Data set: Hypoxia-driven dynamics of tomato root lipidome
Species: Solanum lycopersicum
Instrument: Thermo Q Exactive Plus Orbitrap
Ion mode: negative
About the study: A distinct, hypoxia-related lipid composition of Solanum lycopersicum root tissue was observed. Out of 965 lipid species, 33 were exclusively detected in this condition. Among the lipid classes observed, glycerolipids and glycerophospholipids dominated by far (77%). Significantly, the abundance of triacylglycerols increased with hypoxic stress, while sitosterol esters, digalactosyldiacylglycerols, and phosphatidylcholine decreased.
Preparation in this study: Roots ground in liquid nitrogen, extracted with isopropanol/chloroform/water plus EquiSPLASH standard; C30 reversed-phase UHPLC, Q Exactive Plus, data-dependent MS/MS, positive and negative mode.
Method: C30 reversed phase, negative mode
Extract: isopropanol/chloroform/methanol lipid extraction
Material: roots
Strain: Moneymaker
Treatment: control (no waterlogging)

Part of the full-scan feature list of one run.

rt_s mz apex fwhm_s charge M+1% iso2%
639 239.0593 9.4e4 5 - - -
639 149.9357 2.9e5 7 - - -
640 113.0226 1.3e5 5 - - -
641 113.9248 2.1e5 7 - - -
641 112.9800 1.1e5 7 - - -
641 789.5152 5.9e4 6 1 48 -
642 112.9451 1.2e5 5 - - -
642 158.9897 7.7e4 7 - - -
643 113.9875 3.9e5 30 - - -
643 798.5291 7.0e4 7 - - -
644 212.9103 5.1e5 17 - - -
644 113.9248 2.7e5 10 - - -
644 226.9780 2.6e5 6 1 5 -
644 142.9278 2.3e5 27 - - -
644 100.9245 1.4e5 24 1 7 -
644 112.9456 1.2e5 7 - - -
644 130.9277 1.1e5 32 - - -
644 158.9897 8.6e4 3 - - -
644 200.8581 7.7e4 8 - - -
644 791.5315 7.6e4 6 1 53 -
644 739.4567 5.9e4 9 1 48 -
644 213.9101 5.8e4 15 - - -
645 113.0233 1.5e5 4 - - -
645 112.9802 1.4e5 11 - - -
645 112.9875 1.2e5 9 - - -
645 813.5477 6.1e4 17 - - -
645 149.9357 3.0e5 6 - - -
646 812.5453 1.3e5 16 - - -
646 782.4982 8.3e4 9 1 49 -
646 756.4823 3.0e5 10 1 42 12
648 116.9195 4.7e5 3 - - -
650 149.9357 3.1e5 13 - - -
652 819.5021 1.3e5 6 1 42 11
654 791.5313 8.8e4 6 1 59 12
655 112.9457 8.2e4 3 - - -
655 710.4765 7.0e4 10 - - -
655 158.9896 6.2e4 10 - - -
655 134.8934 2.4e5 19 - - -
655 369.3374 1.6e5 10 1 30 -
658 698.4769 3.5e5 16 1 46 10
660 113.0237 6.3e4 2 - - -
661 112.9803 1.0e5 9 - - -
661 146.9222 1.0e5 23 - - -
662 112.9446 7.7e4 10 - - -
663 774.5292 3.1e5 9 - - -
664 149.9357 3.2e5 17 - - -
665 113.9248 2.8e5 7 - - -
665 148.9177 6.0e4 41 - - -
665 732.4906 5.8e4 10 - - -
665 769.5027 2.6e5 7 1 47 17
665 843.4121 6.5e4 7 - - -
666 113.0235 1.0e5 6 - - -
667 145.0494 1.8e5 12 - - -
667 829.5109 7.1e4 5 1 42 -
667 113.9248 2.8e5 3 - - -
668 766.5028 3.0e5 7 1 50 14
668 113.0227 1.2e5 5 - - -
669 112.9803 1.1e5 13 - - -
669 740.4874 1.0e5 7 1 36 18
669 127.0387 6.3e4 7 - - -
669 487.3793 5.9e4 7 - - -
670 117.9349 4.7e5 15 - - -
670 838.5605 3.1e5 7 1 61 19
670 134.9205 8.5e4 29 - - -
670 129.0544 7.9e4 195 - - -
672 113.9248 3.4e5 8 - - -
672 130.9277 1.3e5 8 - - -
672 112.9805 8.9e4 13 - - -
672 158.9090 6.9e4 18 - - -
672 148.9176 6.0e4 6 - - -
672 858.4678 1.2e5 16 1 55 -
672 160.9782 1.2e5 29 - - -
672 158.9813 7.1e4 12 - - -
672 780.5189 6.7e4 7 1 48 -
672 777.5388 6.1e4 17 - - -
673 871.5303 7.3e4 12 - - -
673 158.9676 7.1e4 9 - - -
674 775.5327 5.0e5 17 1 43 -
674 748.5139 2.0e5 16 1 50 42
674 870.5256 1.5e5 9 - - -
679 100.9245 1.8e5 21 - - -
679 112.9799 1.2e5 5 - - -
679 112.9450 1.6e5 9 - - -
679 118.9351 6.5e4 24 - - -
680 731.4870 1.5e5 10 1 42 -
680 112.9802 1.4e5 7 - - -
681 724.4926 2.0e5 8 1 46 14
681 115.8793 5.9e4 21 - - -
681 131.9144 1.7e5 29 1 11 -
681 160.9173 1.4e5 27 - - -
681 146.9265 7.8e4 14 - - -
682 158.9896 1.0e5 8 - - -
683 113.9248 3.7e5 8 - - -
683 101.9323 2.1e5 29 - - -
683 138.0184 1.1e5 141 - - -
683 136.8904 8.4e4 13 - - -
683 795.5271 7.1e4 7 - - -
683 101.9400 6.4e4 15 - - -
683 115.9150 6.0e4 13 - - -
684 145.9300 2.0e5 13 - - -
684 112.9883 1.5e5 16 - - -
684 114.9885 9.8e4 16 - - -
684 336.8556 8.9e4 9 - - -
684 728.4782 7.3e4 9 1 48 -
684 143.0702 7.1e4 532 - - -
684 333.8559 6.5e4 7 - - -
684 190.9203 6.1e4 14 1 20 -
684 112.9895 5.8e4 15 - - -
685 189.9203 5.1e5 14 - - -
685 133.9223 3.4e5 29 1 11 -
685 134.8934 2.3e5 11 - - -
685 114.9327 2.2e5 29 - - -
685 200.8582 2.0e5 9 - - -
685 213.9101 1.4e5 10 1 14 -
685 112.9875 1.3e5 13 - - -
685 259.9006 1.2e5 9 - - -
685 199.8504 9.0e4 8 - - -
685 218.8774 8.5e4 16 - - -
685 148.9177 6.6e4 41 - - -
685 334.8548 6.5e4 7 - - -
685 190.8876 5.9e4 15 - - -
685 142.9278 3.8e5 16 - - -
685 817.5144 2.2e5 8 1 51 15
685 112.9802 1.7e5 10 - - -
685 130.9277 1.5e5 14 - - -
685 216.8791 1.3e5 15 - - -
685 303.8984 1.1e5 8 1 28 -
685 102.9305 5.9e4 15 - - -
686 113.0232 1.9e5 8 - - -
686 121.0281 1.5e5 140 - - -
686 210.9158 8.1e4 9 - - -
686 160.9344 6.7e4 9 - - -
686 257.9084 6.7e4 10 - - -
687 770.4980 1.8e5 10 1 44 14
687 750.5076 1.5e5 7 1 47 13
687 173.9253 8.5e4 15 - - -
687 162.8924 7.1e4 13 - - -
688 796.5133 3.2e5 6 1 50 15
688 103.0386 1.1e5 380 - - -
688 127.0387 6.4e4 18 - - -
688 754.5393 5.8e4 7 1 51 -
689 145.0494 1.8e5 58 - - -
689 248.9603 1.5e5 5 - - -
689 682.4877 9.3e4 9 1 38 -
690 146.9224 9.9e4 18 - - -
694 693.4747 7.5e4 5 1 43 -
695 113.0229 9.4e4 6 - - -
695 100.9321 4.0e5 4 - - -
695 116.9194 2.2e5 6 - - -
695 705.4716 9.6e4 6 1 40 10
698 112.9805 5.9e4 8 - - -
701 790.5512 1.4e5 14 - - -
702 766.5459 6.3e4 8 - - -
702 830.5728 6.3e4 15 - - -
704 772.5149 6.0e4 6 1 44 13
705 889.5298 7.4e4 5 1 60 14
707 985.6105 3.5e5 8 1 59 20
707 935.5198 6.2e4 5 1 60 28
708 742.5478 4.5e5 7 1 47 12
709 959.5949 3.6e5 7 1 51 22
709 947.5940 5.9e4 7 - - -
710 149.9357 2.7e5 10 - - -
710 112.9802 7.6e4 7 - - -
710 856.5249 6.4e4 7 1 54 31
710 116.9195 3.1e5 11 - - -
711 719.4873 1.4e5 16 1 44 12
711 113.0228 1.2e5 2 - - -
711 146.9224 1.1e5 7 - - -
713 113.0235 1.1e5 3 - - -
713 772.5167 8.3e4 5 1 43 -
714 112.9875 8.5e4 12 - - -
714 142.9278 1.3e5 11 - - -
714 112.9801 1.0e5 9 - - -
714 112.9449 9.8e4 11 - - -
714 146.9221 9.5e4 3 - - -
715 669.4504 3.4e5 12 1 44 -
715 113.9875 3.3e5 19 - - -
715 113.0226 1.2e5 6 - - -
715 467.3296 1.1e5 6 1 33 32
715 100.9245 8.9e4 21 - - -
715 715.4561 6.1e4 11 1 43 -
715 727.5539 6.1e4 6 1 30 -
716 886.5356 4.0e5 7 1 60 22
716 116.9195 3.8e5 29 - - -
716 840.5456 2.3e5 7 1 54 15
716 113.9248 1.6e5 6 - - -
716 741.4717 9.5e4 16 1 50 -
716 146.9221 1.0e5 3 - - -
717 149.9357 3.1e5 26 - - -
717 767.5316 1.6e5 7 1 43 11
717 726.5504 1.1e5 7 - - -
717 814.5612 9.5e4 7 1 48 14
717 130.9277 7.0e4 18 - - -
718 112.9802 9.8e4 9 - - -
718 258.9007 7.3e4 10 - - -
718 859.5343 2.9e5 10 1 52 14
718 226.9781 8.4e4 12 - - -
718 118.9228 7.8e4 18 - - -
720 113.0236 1.1e5 5 - - -
722 146.9221 8.2e4 5 - - -
722 384.3566 2.5e5 12 1 16 -
723 313.0784 6.4e4 6 - - -
724 951.2344 4.0e5 6 1 85 78
724 134.8934 2.1e5 10 - - -
724 239.0593 6.2e4 5 - - -
726 146.9224 9.5e4 6 - - -
728 134.8934 3.3e5 9 - - -
728 136.8904 1.2e5 10 - - -
728 112.9803 6.8e4 16 - - -
730 838.4337 7.9e4 11 1 51 -
731 738.5773 7.6e4 14 - - -
731 561.5230 7.5e4 12 1 34 -
731 146.9224 9.5e4 4 - - -
732 829.5664 2.0e5 5 1 28 -
732 701.4959 2.9e5 15 1 25 6
733 715.5016 1.1e5 8 1 18 -
734 831.5299 6.7e4 7 1 46 -
736 845.4278 1.9e5 15 1 55 19
736 598.5055 2.2e5 11 1 49 12
736 112.9459 6.3e4 4 - - -
737 112.9802 7.8e4 5 - - -
738 742.5027 3.8e5 8 1 40 11
738 146.9224 1.1e5 10 - - -
738 666.4930 8.6e4 6 1 41 -
739 595.4216 2.0e5 13 1 40 9
739 112.9449 8.5e4 7 - - -
740 405.3373 4.8e5 9 1 31 5
740 158.9896 6.6e4 9 - - -
741 753.5417 4.9e5 10 - - -
741 113.0227 1.2e5 3 - - -
741 112.9803 9.4e4 6 - - -
741 130.9277 6.7e4 24 - - -
742 754.5450 2.1e5 10 1 28 -
743 664.4773 2.0e5 6 1 44 -
743 112.9802 1.1e5 8 - - -
744 596.4897 1.6e5 13 1 40 -
744 710.4668 1.3e5 8 1 63 -
744 146.9220 9.9e4 2 - - -
745 756.5188 9.2e4 9 1 49 11
745 835.5584 7.1e4 10 1 61 -
746 148.9176 6.1e4 127 - - -
746 149.9357 3.0e5 19 - - -
746 113.0234 1.2e5 5 - - -
747 116.9196 3.6e5 3 - - -
747 771.5185 7.3e4 13 - - -
748 231.9313 1.5e5 64 - - -
751 707.4872 1.1e5 8 1 41 -
751 756.5633 9.5e4 6 1 53 12
751 131.9143 7.2e4 19 - - -
751 973.6107 2.4e5 8 1 51 20
751 859.5342 2.3e5 7 1 57 18
751 113.0228 1.6e5 7 - - -
753 112.9800 1.4e5 11 - - -
754 776.5449 1.5e5 10 1 43 10
754 100.9245 1.1e5 11 - - -
754 138.0184 1.1e5 34 - - -
754 158.9896 8.3e4 4 - - -
755 133.9223 2.0e5 22 - - -
755 121.0281 1.5e5 68 - - -
756 218.8774 7.3e4 64 - - -
756 798.5288 1.4e5 7 1 51 -
757 226.9780 4.6e5 15 - - -
757 113.9248 2.4e5 3 - - -
757 118.9228 1.7e5 20 - - -
757 220.8770 1.3e5 39 - - -
757 683.4658 1.3e5 16 - - -
757 786.5737 9.9e4 8 - - -
757 162.8924 6.5e4 25 - - -
757 157.0495 6.0e4 106 - - -
757 765.5269 6.0e4 12 - - -
757 145.0494 1.7e5 39 - - -
758 873.5498 6.2e4 8 1 56 -
758 764.5234 1.1e5 11 - - -
759 113.0225 1.7e5 4 - - -
761 113.9248 2.6e5 9 - - -
761 739.5404 1.5e5 9 - - -
761 112.9449 1.5e5 8 - - -
761 259.9005 7.1e4 15 - - -
762 772.5136 5.1e5 10 1 45 13
762 117.9273 3.6e5 23 1 9 4
762 258.9007 3.5e5 14 - - -
762 189.9203 3.2e5 20 - - -
762 112.9802 1.6e5 11 - - -
762 101.9323 1.6e5 19 - - -
762 200.8582 1.3e5 13 - - -
762 145.9300 1.3e5 21 - - -
762 130.9277 1.1e5 21 - - -
762 785.5171 9.8e4 10 - - -
762 213.9101 8.3e4 16 - - -
762 221.8783 7.7e4 37 - - -
762 134.9205 6.2e4 22 - - -
762 156.9799 4.0e5 20 - - -
762 117.9177 1.8e5 22 - - -
762 114.9327 1.7e5 19 - - -
762 216.8791 1.1e5 39 - - -
762 160.9173 1.0e5 21 - - -
763 113.0232 1.7e5 3 - - -
763 131.9143 1.2e5 9 1 14 -
763 117.9349 4.2e5 24 - - -
763 142.9278 2.4e5 24 - - -
763 158.9897 9.6e4 12 - - -
764 784.5136 2.2e5 8 - - -
764 793.5142 1.6e5 7 1 52 17
764 100.9245 1.4e5 4 - - -
764 219.8781 1.3e5 54 - - -
764 224.8798 8.1e4 64 - - -
765 133.9223 2.2e5 11 - - -
765 752.5236 4.5e5 12 1 50 13
765 149.9357 3.2e5 16 - - -
765 190.8875 6.6e4 35 - - -
766 112.9460 1.3e5 5 - - -
767 248.9602 1.4e5 2 - - -
768 764.5453 1.4e5 12 1 46 -
770 112.9808 7.6e4 5 - - -
772 117.9349 1.2e5 4 - - -
774 149.9356 2.5e5 10 - - -
774 475.3791 1.3e5 14 - - -
776 113.0227 8.1e4 4 - - -
779 113.0230 6.8e4 1 - - -
780 113.0227 7.0e4 3 - - -
783 100.9321 2.7e5 4 - - -
783 891.5444 9.4e4 5 1 57 16
783 767.5308 6.3e4 6 1 46 -
784 688.4917 2.6e5 8 1 37 -
785 113.9874 1.9e5 2 - - -
785 113.0231 8.5e4 3 - - -
785 149.9357 2.5e5 8 1 3 -
785 963.6168 1.1e5 8 - - -
786 117.9349 1.2e5 10 - - -
786 797.5419 7.1e4 11 1 52 16
788 100.9321 3.7e5 5 - - -
788 103.0385 1.0e5 12 - - -
788 112.9800 8.6e4 9 - - -
789 113.0227 1.3e5 6 - - -
790 112.9807 1.0e5 2 - - -
790 831.5852 8.2e4 10 - - -
791 146.9223 9.9e4 48 - - -
792 790.5607 2.0e5 9 1 50 -
792 397.3685 1.1e5 11 1 31 -
793 113.9874 3.2e5 2 - - -
794 529.5307 9.0e4 7 1 36 10
794 146.9224 9.2e4 2 - - -
794 112.9461 8.0e4 3 - - -
795 835.5341 4.5e5 9 1 55 14
795 645.5324 2.1e5 14 - - -
795 987.6257 2.0e5 8 1 49 22
795 642.5197 1.6e5 14 - - -
795 592.5284 1.6e5 10 1 33 8
795 113.0229 1.5e5 9 - - -
795 600.5209 9.5e4 8 1 44 -
795 565.5094 8.2e4 12 - - -
796 113.9874 3.7e5 3 - - -
796 113.0222 8.7e4 3 - - -
796 717.4712 1.6e5 13 1 44 13
796 112.9445 1.1e5 3 - - -
797 116.9194 3.4e5 9 1 9 -
797 149.9356 2.9e5 10 - - -
797 112.9800 1.3e5 8 - - -
797 114.9884 8.9e4 19 - - -
798 145.9224 2.7e5 14 1 11 -
798 226.9779 1.9e5 6 - - -
798 112.9460 1.1e5 3 - - -
798 112.9874 9.9e4 16 - - -
798 786.5730 8.0e4 6 1 44 15
798 113.9248 1.4e5 17 - - -
798 112.9882 1.4e5 17 - - -
798 812.5447 9.2e4 11 1 50 22
798 158.9897 7.4e4 9 - - -
799 797.6040 5.3e5 14 1 47 13
799 117.9349 2.1e5 16 - - -
799 117.9176 1.0e5 28 - - -
799 116.9196 3.3e5 3 1 9 21
799 212.9101 2.4e5 10 - - -
799 112.9806 1.3e5 9 - - -
800 149.9356 2.9e5 28 - - -
800 580.4944 7.7e4 10 1 39 9
801 146.9224 1.0e5 5 - - -
801 116.9196 2.7e5 2 - - -
801 138.0183 9.5e4 4 - - -
802 742.5390 6.0e4 12 - - -
802 112.9459 7.7e4 4 - - -
804 117.9349 2.0e5 17 - - -
804 113.9248 1.4e5 23 - - -
807 145.9223 2.2e5 4 - - -
807 807.5295 9.3e4 6 1 46 16
809 134.8933 1.6e5 17 - - -
809 146.9222 1.0e5 2 - - -
810 854.5917 9.4e4 13 1 56 -
811 113.0229 7.9e4 6 - - -
811 714.5607 6.2e4 14 - - -
813 814.4332 1.2e5 13 1 63 -
813 863.4369 6.3e4 15 - - -
813 221.8782 7.6e4 16 - - -
814 781.5726 8.2e4 6 1 45 20
815 165.0397 7.2e4 6 - - -
816 113.0226 1.0e5 1 - - -
817 112.9803 7.9e4 10 - - -
818 113.9874 2.8e5 17 - - -
818 112.9448 8.7e4 6 - - -
819 100.9321 3.8e5 7 - - -
